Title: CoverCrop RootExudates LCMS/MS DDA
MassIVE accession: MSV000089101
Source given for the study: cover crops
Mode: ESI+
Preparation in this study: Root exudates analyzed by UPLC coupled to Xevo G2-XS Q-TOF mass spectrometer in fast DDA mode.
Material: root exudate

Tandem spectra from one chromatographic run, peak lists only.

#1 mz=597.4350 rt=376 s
112.114 500
113.114 268
114.091 267
114.097 240
207.063 234
265.109 281
266.211 442
283.235 342
283.250 261
284.228 532
343.173 236
396.327 547
466.362 210
467.341 311
467.366 389
506.398 342
518.814 212
579.414 229
579.449 999
579.469 245
580.246 242
580.451 388

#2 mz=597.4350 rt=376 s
112.112 999
114.093 411
135.083 188
145.070 145
148.084 211
199.188 186
227.176 218
265.107 365
284.243 152
297.217 260
395.346 159
396.320 311
396.334 147
397.312 188
426.297 229
462.822 150
467.220 145
579.461 521
579.488 167
580.286 220
580.395 164
588.941 152

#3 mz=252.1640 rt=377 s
77.043 85
79.055 550
82.065 66
83.083 143
83.090 168
91.053 63
93.069 77
97.102 147
98.100 88
100.112 215
105.072 69
107.086 546
124.113 999
125.095 240
125.101 75
135.080 69
152.107 236
182.097 59
196.112 59
208.112 74
223.137 80
237.155 66

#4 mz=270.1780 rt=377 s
79.055 205
81.067 24
82.064 39
83.086 134
91.055 28
97.102 122
98.100 25
100.111 115
100.119 80
107.085 218
107.091 92
124.112 999
125.095 127
125.117 31
135.082 55
142.125 45
152.107 799
153.112 59
170.030 29
188.048 26
189.135 43
224.203 27

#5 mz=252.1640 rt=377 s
77.041 76
79.055 717
81.070 125
83.088 339
91.054 153
97.102 267
100.112 206
100.119 149
107.087 791
117.072 88
124.112 999
124.121 268
125.097 320
135.080 106
152.104 204
152.115 212
182.100 99
208.114 186
222.127 231
223.131 103
223.147 124
236.144 75

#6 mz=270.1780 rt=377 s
79.055 136
81.073 79
83.087 99
91.052 33
91.056 33
97.101 111
98.098 32
100.114 154
105.072 42
107.087 299
124.113 999
125.097 135
125.114 58
152.107 686
158.096 42
172.115 42
188.129 44
188.145 31
189.136 67
189.148 107
224.202 39
229.118 36

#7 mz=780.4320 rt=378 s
779.929 11
780.438 999
780.722 11

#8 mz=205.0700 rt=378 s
114.048 14
127.054 168
128.054 11
128.061 28
128.071 12
149.019 12
164.063 17
165.069 80
166.073 11
177.070 17
178.077 191
179.086 23
179.095 18
189.070 296
190.078 703
191.081 106
202.078 355
203.085 999

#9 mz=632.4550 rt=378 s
112.117 999

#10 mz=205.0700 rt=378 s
114.047 27
115.056 11
127.053 136
128.061 53
128.067 23
164.059 36
164.069 21
165.072 89
176.064 12
177.067 11
177.077 19
178.079 192
179.081 43
179.092 12
189.070 327
190.078 780
191.074 26
191.084 94
191.093 31
202.076 230
202.084 95
203.085 999

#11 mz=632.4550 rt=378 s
589.817 999
614.398 546

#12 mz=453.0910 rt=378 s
149.023 653
150.028 35
161.060 14
189.056 29
207.065 431
208.070 33
229.048 25
247.058 348
248.061 30
265.108 404
266.111 38
287.089 67
305.100 999
306.104 127
